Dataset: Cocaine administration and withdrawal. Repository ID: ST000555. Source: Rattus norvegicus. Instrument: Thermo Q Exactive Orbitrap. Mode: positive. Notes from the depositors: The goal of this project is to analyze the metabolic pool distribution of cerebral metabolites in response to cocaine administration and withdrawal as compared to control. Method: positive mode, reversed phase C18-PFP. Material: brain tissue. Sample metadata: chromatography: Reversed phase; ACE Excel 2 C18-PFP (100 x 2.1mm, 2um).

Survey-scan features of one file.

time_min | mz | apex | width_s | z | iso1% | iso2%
0.64 | 602.4 | 4.3e4 | 3 | - | - | -
0.64 | 611.4 | 4.1e4 | 3 | - | - | -
0.64 | 888.4 | 4.1e4 | 3 | - | - | -
0.64 | 645.0 | 4.1e4 | 3 | - | - | -
0.64 | 652.4 | 4.0e4 | 2 | - | - | -
0.64 | 651.6 | 3.9e4 | 8 | - | - | -
0.64 | 891.3 | 3.9e4 | 4 | - | - | -
0.64 | 516.1 | 3.8e4 | 1 | - | - | -
0.64 | 567.8 | 3.6e4 | 2 | - | - | -
0.64 | 741.3 | 3.6e4 | 3 | - | - | -
0.64 | 661.8 | 3.5e4 | 2 | - | - | -
0.64 | 544.8 | 3.5e4 | 6 | - | - | -
0.64 | 993.0 | 3.5e4 | 5 | - | - | -
0.64 | 927.4 | 3.5e4 | 4 | - | - | -
0.64 | 480.4 | 3.3e4 | 2 | - | - | -
0.64 | 521.0 | 3.1e4 | 2 | - | - | -
0.64 | 437.8 | 3.0e4 | 2 | - | - | -
0.64 | 871.9 | 3.0e4 | 4 | - | - | -
0.64 | 718.2 | 2.9e4 | 3 | - | - | -
0.64 | 352.0 | 2.9e4 | 2 | - | - | -
0.64 | 519.0 | 2.9e4 | 9 | - | - | -
0.64 | 795.3 | 2.9e4 | 3 | - | - | -
0.64 | 855.9 | 2.6e4 | 3 | - | - | -
0.65 | 858.7 | 9.8e4 | 3 | - | - | -
0.65 | 949.6 | 9.5e4 | 3 | 1 | 48 | -
0.65 | 849.0 | 9.1e4 | 2 | 1 | 35 | -
0.65 | 910.4 | 9.0e4 | 2 | 1 | 67 | -
0.65 | 976.4 | 8.2e4 | 3 | 1 | 71 | -
0.65 | 960.0 | 8.1e4 | 2 | 1 | 57 | -
0.65 | 902.8 | 8.0e4 | 4 | - | - | -
0.65 | 729.2 | 7.9e4 | 2 | - | - | -
0.65 | 958.6 | 7.6e4 | 3 | - | - | -
0.65 | 980.4 | 7.6e4 | 2 | - | - | -
0.65 | 925.6 | 7.2e4 | 3 | - | - | -
0.65 | 735.8 | 7.0e4 | 4 | - | - | -
0.65 | 947.3 | 6.9e4 | 3 | 1 | 73 | -
0.65 | 740.8 | 6.9e4 | 4 | 1 | 64 | -
0.65 | 934.2 | 6.6e4 | 4 | - | - | -
0.65 | 853.5 | 6.6e4 | 2 | 1 | 52 | -
0.65 | 711.4 | 6.4e4 | 2 | - | - | -
0.65 | 808.8 | 6.4e4 | 3 | 1 | 59 | -
0.65 | 742.8 | 6.3e4 | 4 | - | - | -
0.65 | 716.7 | 6.2e4 | 4 | 1 | 47 | -
0.65 | 684.8 | 6.2e4 | 3 | - | - | -
0.65 | 795.9 | 6.2e4 | 2 | - | - | -
0.65 | 957.8 | 6.2e4 | 3 | - | - | -
0.65 | 811.1 | 5.9e4 | 3 | 1 | 45 | -
0.65 | 598.0 | 5.8e4 | 3 | - | - | -
0.65 | 939.1 | 5.8e4 | 3 | 1 | 68 | -
0.65 | 670.0 | 5.7e4 | 3 | - | - | -
0.65 | 677.2 | 5.7e4 | 3 | - | - | -
0.65 | 963.0 | 5.6e4 | 3 | 1 | 84 | -
0.65 | 952.4 | 5.5e4 | 5 | - | - | -
0.65 | 710.1 | 5.5e4 | 3 | - | - | -
0.65 | 728.2 | 5.4e4 | 3 | - | - | -
0.65 | 760.2 | 5.4e4 | 5 | - | - | -
0.65 | 781.7 | 5.3e4 | 4 | - | - | -
0.65 | 743.8 | 5.3e4 | 2 | - | - | -
0.65 | 773.6 | 5.3e4 | 3 | - | - | -
0.65 | 276.2 | 5.2e4 | 4 | - | - | -
0.65 | 689.5 | 5.1e4 | 3 | - | - | -
0.65 | 667.5 | 5.1e4 | 2 | - | - | -
0.65 | 638.2 | 5.1e4 | 3 | - | - | -
0.65 | 914.5 | 5.1e4 | 2 | - | - | -
0.65 | 864.6 | 5.1e4 | 2 | - | - | -
0.65 | 629.8 | 5.0e4 | 4 | - | - | -
0.65 | 718.7 | 5.0e4 | 4 | - | - | -
0.65 | 941.7 | 5.0e4 | 3 | - | - | -
0.65 | 842.9 | 4.9e4 | 3 | 1 | 71 | -
0.65 | 316.0 | 4.9e4 | 3 | - | - | -
0.65 | 583.0 | 4.8e4 | 3 | - | - | -
0.65 | 999.0 | 4.7e4 | 3 | - | - | -
0.65 | 785.8 | 4.7e4 | 4 | 1 | 79 | -
0.65 | 908.4 | 4.6e4 | 3 | - | - | -
0.65 | 555.2 | 4.6e4 | 4 | - | - | -
0.65 | 590.8 | 4.5e4 | 2 | - | - | -
0.65 | 855.3 | 4.5e4 | 3 | - | - | -
0.65 | 774.6 | 4.5e4 | 2 | - | - | -
0.65 | 599.6 | 4.4e4 | 3 | - | - | -
0.65 | 595.5 | 4.3e4 | 3 | - | - | -
0.65 | 945.1 | 4.3e4 | 2 | - | - | -
0.65 | 891.9 | 4.3e4 | 6 | - | - | -
0.65 | 973.6 | 4.3e4 | 3 | - | - | -
0.65 | 841.2 | 4.2e4 | 2 | - | - | -
0.65 | 775.8 | 4.2e4 | 3 | - | - | -
0.65 | 460.8 | 4.1e4 | 3 | - | - | -
0.65 | 673.3 | 4.0e4 | 3 | - | - | -
0.65 | 806.6 | 4.0e4 | 3 | - | - | -
0.65 | 928.0 | 4.0e4 | 3 | 1 | 93 | -
0.65 | 723.8 | 4.0e4 | 4 | - | - | -
0.65 | 852.6 | 4.0e4 | 4 | - | - | -
0.65 | 658.2 | 4.0e4 | 3 | - | - | -
0.65 | 772.2 | 3.9e4 | 2 | - | - | -
0.65 | 513.8 | 3.9e4 | 8 | - | - | -
0.65 | 890.9 | 3.8e4 | 3 | - | - | -
0.65 | 538.8 | 3.7e4 | 3 | - | - | -
0.65 | 659.0 | 3.6e4 | 3 | - | - | -
0.65 | 628.7 | 3.5e4 | 6 | - | - | -
0.65 | 876.9 | 3.4e4 | 4 | 1 | 86 | -
0.65 | 753.7 | 3.4e4 | 4 | - | - | -
0.65 | 702.7 | 3.3e4 | 3 | - | - | -
0.65 | 812.9 | 3.3e4 | 3 | - | - | -
0.65 | 635.7 | 2.6e4 | 5 | - | - | -
0.65 | 318.1 | 8.6e4 | 2 | - | - | -
0.65 | 251.3 | 8.1e4 | 2 | - | - | -
0.65 | 885.8 | 7.9e4 | 3 | 1 | 75 | -
0.65 | 994.5 | 6.4e4 | 3 | 1 | 95 | -
0.65 | 347.0 | 6.3e4 | 3 | - | - | -
0.65 | 897.4 | 6.3e4 | 3 | - | - | -
0.65 | 821.6 | 5.8e4 | 3 | - | - | -
0.65 | 793.2 | 5.8e4 | 3 | - | - | -
0.65 | 984.0 | 5.5e4 | 3 | - | - | -
0.65 | 834.5 | 5.4e4 | 3 | - | - | -
0.65 | 750.4 | 5.2e4 | 3 | - | - | -
0.65 | 660.9 | 5.1e4 | 4 | - | - | -
0.65 | 686.6 | 5.1e4 | 3 | - | - | -
0.65 | 574.7 | 4.8e4 | 3 | - | - | -
0.65 | 751.6 | 4.7e4 | 3 | - | - | -
0.65 | 867.4 | 4.6e4 | 5 | - | - | -
0.65 | 696.6 | 4.6e4 | 5 | - | - | -
0.65 | 919.8 | 4.6e4 | 4 | 1 | 89 | -
0.65 | 977.3 | 4.5e4 | 3 | - | - | -
0.65 | 778.3 | 4.4e4 | 3 | - | - | -
0.65 | 990.3 | 4.4e4 | 3 | - | - | -
0.65 | 787.6 | 4.3e4 | 3 | - | - | -
0.65 | 503.8 | 4.1e4 | 5 | - | - | -
0.65 | 699.6 | 4.0e4 | 4 | - | - | -
0.65 | 983.0 | 4.0e4 | 4 | - | - | -
0.65 | 788.6 | 3.9e4 | 3 | - | - | -
0.65 | 969.1 | 3.8e4 | 2 | - | - | -
0.65 | 895.1 | 3.7e4 | 4 | - | - | -
0.65 | 570.9 | 3.6e4 | 4 | - | - | -
0.65 | 804.3 | 3.6e4 | 3 | - | - | -
0.65 | 823.9 | 3.4e4 | 5 | - | - | -
0.65 | 901.0 | 3.3e4 | 3 | - | - | -
0.65 | 653.9 | 3.3e4 | 3 | - | - | -
0.65 | 497.8 | 3.2e4 | 4 | - | - | -
0.66 | 134.2 | 1.3e5 | 2 | - | - | -
0.66 | 523.8 | 1.0e5 | 2 | - | - | -
0.66 | 267.0 | 8.1e4 | 1 | - | - | -
0.66 | 893.8 | 6.4e4 | 2 | - | - | -
0.66 | 449.7 | 6.3e4 | 1 | - | - | -
0.66 | 978.5 | 5.8e4 | 2 | 1 | 91 | -
0.66 | 954.3 | 5.7e4 | 1 | - | - | -
0.66 | 433.9 | 5.4e4 | 2 | - | - | -
0.66 | 643.1 | 5.2e4 | 4 | - | - | -
0.66 | 710.8 | 5.2e4 | 2 | - | - | -
0.66 | 606.8 | 4.9e4 | 1 | - | - | -
0.66 | 870.3 | 4.9e4 | 5 | 1 | 45 | -
0.66 | 970.9 | 4.7e4 | 3 | - | - | -
0.66 | 271.9 | 4.6e4 | 3 | - | - | -
0.66 | 747.6 | 4.4e4 | 5 | - | - | -
0.66 | 738.5 | 4.3e4 | 5 | - | - | -
0.66 | 815.1 | 4.2e4 | 4 | - | - | -
0.66 | 991.9 | 4.2e4 | 2 | - | - | -
0.66 | 777.7 | 3.9e4 | 3 | - | - | -
0.66 | 665.8 | 3.9e4 | 4 | - | - | -
0.66 | 802.4 | 3.7e4 | 3 | - | - | -
0.66 | 762.6 | 3.5e4 | 5 | - | - | -
0.66 | 790.1 | 3.4e4 | 3 | - | - | -
0.66 | 516.9 | 3.0e4 | 5 | - | - | -
0.66 | 934.7 | 2.9e4 | 2 | - | - | -
0.66 | 330.5 | 2.8e4 | 5 | - | - | -
0.66 | 752.9 | 2.7e4 | 3 | - | - | -
0.66 | 340.8 | 9.6e4 | 2 | - | - | -
0.66 | 292.8 | 7.8e4 | 3 | - | - | -
0.66 | 431.0 | 7.0e4 | 2 | - | - | -
0.66 | 340.2 | 6.2e4 | 3 | - | - | -
0.66 | 935.3 | 5.3e4 | 4 | - | - | -
0.66 | 913.8 | 4.9e4 | 4 | - | - | -
0.66 | 654.9 | 4.2e4 | 5 | - | - | -
0.66 | 985.9 | 3.5e4 | 2 | - | - | -
0.66 | 808.2 | 3.3e4 | 3 | - | - | -
0.66 | 244.9 | 3.2e4 | 2 | - | - | -
0.66 | 872.5 | 3.1e4 | 6 | - | - | -
0.67 | 130.2 | 1.2e5 | 3 | - | - | -
0.67 | 273.0 | 7.0e4 | 3 | - | - | -
0.67 | 771.1 | 6.3e4 | 3 | - | - | -
0.67 | 794.6 | 5.2e4 | 4 | - | - | -
0.67 | 313.9 | 4.8e4 | 3 | - | - | -
0.67 | 826.6 | 3.9e4 | 1 | - | - | -
0.67 | 869.5 | 3.8e4 | 2 | - | - | -
0.67 | 681.1 | 3.6e4 | 3 | - | - | -
0.67 | 328.7 | 3.6e4 | 5 | - | - | -
0.67 | 438.7 | 3.5e4 | 3 | - | - | -
0.67 | 856.1 | 2.7e4 | 1 | - | - | -
0.68 | 312.9 | 9.0e4 | 2 | - | - | -
0.68 | 270.1 | 8.8e4 | 2 | - | - | -
0.68 | 305.9 | 7.4e4 | 3 | - | - | -
0.68 | 362.8 | 7.4e4 | 2 | - | - | -
0.68 | 291.2 | 5.5e4 | 2 | - | - | -
0.68 | 333.1 | 4.6e4 | 2 | - | - | -
0.68 | 84.2 | 3.4e4 | 2 | - | - | -
0.68 | 321.9 | 3.3e4 | 1 | - | - | -
0.68 | 299.5 | 5.4e4 | 3 | - | - | -
0.69 | 378.1 | 1.2e5 | 3 | 1 | 18 | -
0.69 | 187.2 | 1.1e5 | 4 | - | - | -
0.69 | 265.2 | 1.0e5 | 2 | - | - | -
0.69 | 349.2 | 9.4e4 | 3 | - | - | -
0.69 | 374.8 | 7.8e4 | 3 | - | - | -
0.69 | 252.2 | 7.2e4 | 3 | - | - | -
0.69 | 152.2 | 6.1e4 | 3 | - | - | -
0.69 | 319.9 | 4.8e4 | 2 | 1 | 24 | -
0.69 | 230.1 | 3.3e4 | 3 | - | - | -
0.69 | 246.0 | 3.1e4 | 3 | - | - | -
0.69 | 339.1 | 1.3e5 | 3 | - | - | -
0.69 | 367.8 | 9.4e4 | 2 | - | - | -
0.69 | 181.1 | 9.1e4 | 3 | - | - | -
0.69 | 481.9 | 8.8e4 | 4 | 1 | 19 | 15
0.69 | 201.2 | 6.2e4 | 6 | - | - | -
0.69 | 348.2 | 5.8e4 | 3 | - | - | -
0.69 | 268.2 | 5.3e4 | 3 | - | - | -
0.69 | 472.0 | 5.0e4 | 3 | - | - | -
0.69 | 174.2 | 4.9e4 | 3 | - | - | -
0.69 | 301.3 | 3.2e4 | 2 | - | - | -
0.69 | 365.8 | 3.0e4 | 3 | - | - | -
0.70 | 188.1 | 1.1e5 | 4 | - | - | -
0.70 | 465.7 | 1.1e5 | 2 | 1 | 27 | -
0.70 | 472.7 | 9.6e4 | 3 | 1 | 28 | 22
0.70 | 261.1 | 9.0e4 | 3 | - | - | -
0.70 | 352.8 | 6.3e4 | 3 | - | - | -
0.70 | 383.2 | 5.7e4 | 2 | - | - | -
0.70 | 383.9 | 5.5e4 | 2 | - | - | -
0.70 | 458.7 | 4.6e4 | 2 | - | - | -
0.70 | 358.9 | 4.2e4 | 2 | - | - | -
0.70 | 284.1 | 3.2e4 | 5 | - | - | -
0.70 | 464.9 | 2.9e4 | 4 | - | - | -
0.71 | 309.1 | 1.1e5 | 3 | - | - | -
0.71 | 247.2 | 1.0e5 | 3 | - | - | -
0.71 | 368.8 | 9.0e4 | 2 | - | - | -
0.71 | 432.6 | 4.9e4 | 3 | - | - | -
0.71 | 386.8 | 4.9e4 | 3 | - | - | -
0.71 | 342.3 | 3.3e4 | 2 | - | - | -
0.71 | 355.0 | 2.8e4 | 4 | - | - | -
0.72 | 159.1 | 8.7e4 | 3 | - | - | -
0.72 | 528.9 | 2.9e4 | 3 | - | - | -
0.72 | 235.2 | 2.6e4 | 3 | - | - | -
0.72 | 262.1 | 6.9e4 | 2 | - | - | -
0.72 | 490.0 | 4.4e4 | 2 | - | - | -
0.72 | 455.0 | 4.1e4 | 2 | - | - | -
0.72 | 182.1 | 3.8e4 | 4 | - | - | -
0.72 | 538.6 | 3.6e4 | 2 | - | - | -
0.72 | 555.3 | 3.6e4 | 2 | - | - | -
0.72 | 530.5 | 3.4e4 | 3 | - | - | -
0.73 | 514.9 | 8.8e4 | 2 | - | - | -
0.73 | 282.1 | 8.4e4 | 2 | - | - | -
0.73 | 131.1 | 7.9e4 | 3 | - | - | -
0.73 | 522.6 | 6.4e4 | 2 | 1 | 39 | -
0.73 | 402.9 | 6.0e4 | 2 | 1 | 24 | 24
0.73 | 323.2 | 4.9e4 | 4 | - | - | -
0.73 | 602.8 | 4.6e4 | 2 | 1 | 37 | -
0.73 | 529.9 | 4.5e4 | 3 | - | - | -
0.73 | 741.7 | 4.4e4 | 3 | - | - | -
0.73 | 266.2 | 4.0e4 | 4 | - | - | -
0.73 | 200.2 | 3.8e4 | 5 | - | - | -
0.73 | 511.6 | 3.5e4 | 3 | - | - | -
0.73 | 781.7 | 3.4e4 | 4 | - | - | -
0.73 | 494.5 | 3.4e4 | 3 | - | - | -
0.73 | 714.3 | 3.3e4 | 2 | - | - | -
0.73 | 540.0 | 3.2e4 | 3 | - | - | -
0.73 | 489.1 | 2.6e4 | 3 | - | - | -
0.74 | 684.2 | 1.1e5 | 2 | - | - | -
0.74 | 446.0 | 9.7e4 | 2 | 1 | 25 | -
0.74 | 698.8 | 8.1e4 | 2 | - | - | -
0.74 | 700.9 | 8.1e4 | 2 | - | - | -
0.74 | 643.7 | 6.9e4 | 2 | 1 | 28 | -
0.74 | 666.4 | 5.0e4 | 2 | - | - | -
0.74 | 796.9 | 4.2e4 | 3 | - | - | -
0.74 | 665.5 | 3.9e4 | 3 | - | - | -
0.74 | 785.9 | 3.6e4 | 2 | - | - | -
0.74 | 648.8 | 3.1e4 | 2 | - | - | -
0.74 | 722.7 | 2.7e4 | 2 | - | - | -
0.74 | 219.1 | 1.0e5 | 2 | - | - | -
0.74 | 134.2 | 7.7e4 | 4 | - | - | -
0.74 | 374.2 | 7.6e4 | 4 | - | - | -
0.74 | 667.1 | 6.1e4 | 3 | 1 | 31 | -
0.74 | 228.2 | 4.1e4 | 3 | - | - | -
0.74 | 157.1 | 3.8e4 | 3 | - | - | -
0.75 | 503.8 | 5.0e4 | 2 | - | - | -
0.75 | 563.7 | 4.4e4 | 3 | - | - | -
0.75 | 799.8 | 3.7e4 | 3 | 1 | 31 | -
0.75 | 801.6 | 3.5e4 | 2 | 1 | 46 | -
0.75 | 813.8 | 2.6e4 | 3 | - | - | -
0.75 | 580.7 | 7.3e4 | 2 | 1 | 31 | -
0.75 | 382.9 | 5.7e4 | 2 | - | - | -
0.75 | 417.1 | 4.8e4 | 4 | 1 | 31 | -
0.75 | 451.6 | 3.7e4 | 1 | - | - | -
0.75 | 922.7 | 2.8e4 | 2 | - | - | -
0.76 | 442.0 | 8.7e4 | 4 | - | - | -
0.76 | 477.2 | 6.1e4 | 2 | - | - | -
0.76 | 276.2 | 5.8e4 | 3 | - | - | -
0.76 | 862.6 | 3.4e4 | 3 | 1 | 84 | -
0.76 | 237.2 | 3.0e4 | 5 | - | - | -
0.76 | 373.2 | 2.9e4 | 5 | - | - | -
0.76 | 888.7 | 2.7e4 | 2 | - | - | -
0.77 | 126.0 | 1.2e5 | 2 | - | - | -
0.77 | 620.1 | 4.9e4 | 2 | - | - | -
0.77 | 725.9 | 3.1e4 | 4 | - | - | -
0.77 | 606.0 | 3.8e4 | 4 | - | - | -
0.77 | 846.7 | 2.7e4 | 6 | - | - | -
0.77 | 742.4 | 2.7e4 | 2 | - | - | -
0.78 | 190.2 | 1.2e5 | 2 | - | - | -
0.78 | 218.2 | 4.0e4 | 3 | - | - | -
0.79 | 384.0 | 6.9e4 | 3 | 1 | 37 | -
0.79 | 277.2 | 4.4e4 | 3 | - | - | -
0.79 | 220.1 | 3.5e4 | 5 | - | - | -
0.79 | 238.1 | 9.6e4 | 5 | - | - | -
0.79 | 154.1 | 6.4e4 | 2 | - | - | -
0.79 | 401.1 | 5.5e4 | 4 | - | - | -
0.79 | 596.8 | 3.9e4 | 2 | - | - | -
0.79 | 492.9 | 3.5e4 | 2 | 1 | 26 | -
0.79 | 613.6 | 2.8e4 | 3 | - | - | -
0.80 | 311.2 | 5.3e4 | 3 | - | - | -
0.80 | 491.9 | 3.9e4 | 3 | - | - | -
0.80 | 527.8 | 3.6e4 | 2 | - | - | -
0.80 | 144.3 | 2.9e4 | 4 | - | - | -
0.81 | 315.0 | 5.6e4 | 2 | - | - | -
0.81 | 352.9 | 4.5e4 | 3 | - | - | -
0.81 | 562.1 | 3.8e4 | 2 | - | - | -
0.81 | 606.7 | 3.6e4 | 3 | 1 | 24 | -
0.81 | 251.1 | 3.6e4 | 3 | - | - | -
0.81 | 428.2 | 3.3e4 | 2 | - | - | -
0.81 | 344.2 | 3.3e4 | 4 | - | - | -
0.81 | 491.4 | 3.2e4 | 2 | - | - | -
0.81 | 179.2 | 3.0e4 | 7 | - | - | -
0.81 | 774.8 | 6.6e4 | 2 | - | - | -
0.81 | 309.1 | 6.2e4 | 2 | - | - | -
0.81 | 248.1 | 4.9e4 | 3 | - | - | -
0.81 | 155.2 | 3.3e4 | 4 | - | - | -
0.82 | 757.9 | 5.3e4 | 2 | - | - | -
0.83 | 428.7 | 1.2e5 | 2 | 1 | 14 | -
0.83 | 503.9 | 5.3e4 | 3 | - | - | -
0.83 | 564.9 | 4.1e4 | 3 | 1 | 27 | -
0.83 | 365.3 | 3.2e4 | 3 | - | - | -
0.83 | 318.8 | 3.2e4 | 2 | - | - | -
0.83 | 203.1 | 1.2e5 | 3 | - | - | -
0.83 | 486.1 | 9.7e4 | 2 | - | - | -
0.83 | 348.9 | 6.6e4 | 2 | 1 | 23 | -
0.83 | 602.8 | 6.3e4 | 3 | 1 | 30 | 19
0.83 | 990.7 | 6.1e4 | 2 | 1 | 32 | -
0.83 | 171.2 | 5.3e4 | 4 | - | - | -
0.83 | 558.0 | 3.0e4 | 2 | - | - | -
0.84 | 809.9 | 4.2e4 | 3 | 1 | 56 | -
0.84 | 269.1 | 3.0e4 | 3 | 1 | 29 | -
0.84 | 318.2 | 2.8e4 | 3 | - | - | -
0.85 | 306.1 | 7.2e4 | 2 | 1 | 13 | -
0.86 | 189.1 | 5.1e4 | 2 | - | - | -
0.86 | 89.2 | 2.9e4 | 22 | - | - | -
0.86 | 212.1 | 5.0e4 | 2 | - | - | -
0.87 | 123.1 | 1.2e5 | 2 | - | - | -
0.88 | 391.1 | 4.3e4 | 2 | - | - | -
0.90 | 683.2 | 1.2e5 | 3 | - | - | -
0.90 | 130.2 | 6.9e4 | 2 | - | - | -
0.90 | 351.2 | 6.4e4 | 3 | 1 | 31 | -
0.90 | 720.1 | 4.0e4 | 3 | - | - | -
0.90 | 648.8 | 1.1e5 | 2 | 1 | 20 | 11
0.90 | 129.2 | 9.3e4 | 2 | - | - | -
0.90 | 764.7 | 5.9e4 | 3 | 1 | 42 | -
0.90 | 693.7 | 3.5e4 | 3 | 1 | 34 | -
0.91 | 267.2 | 8.5e4 | 2 | 1 | 20 | -
0.91 | 407.2 | 3.4e4 | 4 | 1 | 43 | 14
0.92 | 143.1 | 6.3e4 | 3 | - | - | -
0.93 | 249.2 | 7.1e4 | 3 | 1 | 21 | -
0.93 | 337.1 | 4.3e4 | 2 | 1 | 13 | -
0.93 | 212.1 | 5.6e4 | 2 | - | - | -
0.93 | 214.1 | 3.0e4 | 2 | - | - | -
0.94 | 391.1 | 5.0e4 | 3 | - | - | -
0.95 | 416.8 | 7.1e4 | 3 | 1 | 30 | -
0.95 | 416.2 | 3.2e4 | 2 | - | - | -
0.95 | 257.1 | 6.9e4 | 2 | - | - | -
0.95 | 348.2 | 5.5e4 | 2 | 1 | 17 | -
0.95 | 764.8 | 4.4e4 | 3 | 1 | 50 | 25
0.95 | 256.2 | 4.3e4 | 2 | - | - | -
0.95 | 231.1 | 3.7e4 | 5 | - | - | -
0.96 | 141.1 | 1.2e5 | 2 | 1 | 12 | -
0.96 | 649.0 | 6.2e4 | 3 | 1 | 35 | -
0.96 | 720.0 | 4.6e4 | 3 | 1 | 33 | -
0.97 | 207.1 | 6.4e4 | 2 | - | - | -
0.97 | 534.2 | 4.7e4 | 2 | 1 | 27 | -
0.97 | 209.3 | 3.9e4 | 3 | - | - | -
0.97 | 247.2 | 3.8e4 | 3 | - | - | -
0.97 | 261.9 | 8.0e4 | 4 | - | - | -
0.97 | 210.0 | 5.6e4 | 3 | - | - | -
0.97 | 456.1 | 3.4e4 | 2 | 1 | 33 | -
0.97 | 247.3 | 2.9e4 | 3 | - | - | -
0.98 | 234.1 | 8.1e4 | 2 | - | - | -
0.98 | 320.2 | 3.1e4 | 4 | - | - | -
0.99 | 360.3 | 5.8e4 | 2 | 1 | 21 | 13
0.99 | 318.9 | 5.6e4 | 2 | - | - | -
1.00 | 112.2 | 2.8e4 | 3 | - | - | -
1.00 | 265.2 | 4.3e4 | 3 | - | - | -
1.00 | 360.7 | 4.2e4 | 2 | - | - | -
1.00 | 312.0 | 3.7e4 | 2 | - | - | -
1.00 | 177.2 | 3.0e4 | 5 | - | - | -
1.01 | 212.1 | 4.6e4 | 2 | - | - | -
1.02 | 91.2 | 6.5e4 | 6 | - | - | -
1.02 | 157.2 | 5.7e4 | 3 | - | - | -
1.02 | 233.2 | 4.4e4 | 3 | - | - | -
1.02 | 219.1 | 7.1e4 | 3 | - | - | -
1.02 | 946.1 | 4.3e4 | 3 | 1 | 62 | -
